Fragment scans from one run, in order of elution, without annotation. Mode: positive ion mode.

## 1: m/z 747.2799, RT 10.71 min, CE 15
747.2744 100
745.6377 22
706.0516 15
736.1160 14
453.4748 13
732.2556 13
738.6317 12
739.4435 12
718.4297 12
622.3809 12
739.2481 11
588.7043 11
708.7583 10
627.8813 10
731.1161 10
738.5884 10
739.9727 10
691.8512 10

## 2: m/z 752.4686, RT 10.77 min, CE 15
752.4748 100
592.3620 93
738.2626 54
717.8746 51
737.9866 45
500.7616 44
726.0202 44
741.2520 44
743.9446 40
738.6774 37
745.7969 36
741.4755 34
744.8320 33
459.2893 30
737.8723 30
713.3441 30
732.6611 29
714.5693 28

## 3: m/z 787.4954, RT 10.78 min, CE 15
787.4908 100
773.4808 40
731.9518 33
184.0754 28
772.9788 27
765.8265 26
748.4631 22
775.6318 22
759.7714 21
592.0291 20
750.4864 20
758.6369 20
89.0607 20
768.1843 19
765.3117 19
779.6717 18
745.2350 18
752.8120 18

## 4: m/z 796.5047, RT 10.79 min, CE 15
796.5155 100
796.5003 43
737.4496 8
785.9146 8
782.9067 8
761.8717 7
619.2263 7
777.4795 7
617.3817 6
757.4885 6
759.4219 6
641.3954 6
747.1262 6
785.3054 6
592.1201 5
757.6291 5
782.2366 5
791.9661 5

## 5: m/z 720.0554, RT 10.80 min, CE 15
499.2938 100
534.3240 95
707.4214 94
89.0595 81
717.2850 73
624.3962 68
682.2639 68
675.3397 67
711.6011 67
637.5408 63
622.6429 62
708.6606 62
539.3397 57
671.6094 57
706.2360 57
542.6885 56
681.8356 55
694.4437 54

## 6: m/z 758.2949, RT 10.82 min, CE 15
184.0734 100
758.2882 20
86.0979 13
125.0002 7
471.2854 5
745.8937 5
185.0788 5
738.4495 4
692.3027 4
720.4604 4
418.3872 4
748.1323 4
743.9649 4
755.3859 3
711.7379 3
725.7617 3
748.4819 3
756.7216 3

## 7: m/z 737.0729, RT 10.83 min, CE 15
726.7734 100
497.3105 99
691.2275 85
554.8414 76
702.4198 72
723.8558 72
711.7819 72
705.5858 67
503.5736 61
547.8428 61
631.6572 58
735.4795 58
721.0383 55
727.2784 54
541.7432 53
462.7784 51
700.2445 49
709.1344 48

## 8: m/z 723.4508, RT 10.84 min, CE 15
723.4555 100
716.4481 18
712.0463 18
706.4276 16
709.4167 15
711.6037 15
596.5704 14
709.4338 13
697.4456 13
263.1642 12
720.2698 11
546.8539 11
669.6025 11
695.0881 11
523.9847 11
586.3700 11
572.1545 11
656.4012 10

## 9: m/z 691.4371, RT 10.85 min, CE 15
691.4434 100
691.4323 49
550.6203 14
665.0368 13
591.6991 13
680.7555 13
588.5930 11
630.2023 11
685.6355 11
654.6513 11
684.7837 11
689.7719 11
680.0336 11
680.4667 11
482.3045 10
636.5477 10
638.9100 9
656.7960 9

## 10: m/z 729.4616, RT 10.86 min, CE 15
729.4603 100
671.2833 19
523.8204 13
569.6860 11
716.9446 11
680.0848 11
724.8781 10
339.7073 10
712.6806 10
675.9192 9
679.4223 9
508.0596 9
614.8652 9
564.0000 9
681.5959 9
680.4215 8
372.2297 8
697.7717 8

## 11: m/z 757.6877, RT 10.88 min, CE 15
184.0739 100
727.0530 6
125.0022 6
742.8317 6
757.6943 5
717.2200 5
86.0964 4
733.4520 4
755.6442 4
745.1612 4
746.1055 4
602.7883 4
402.2379 4
89.0607 3
551.8415 3
583.3300 3
574.8341 3
702.0545 3

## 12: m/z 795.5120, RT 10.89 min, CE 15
737.4453 100
89.0604 66
604.2800 64
770.4793 64
736.1108 60
737.4767 55
767.9770 52
783.3001 48
759.0786 47
746.8652 47
540.5409 46
614.6681 45
785.3425 45
722.4659 44
676.6235 43
758.4852 40
514.9670 40
746.3097 39

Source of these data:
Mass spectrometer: Waters SYNAPT G2-S
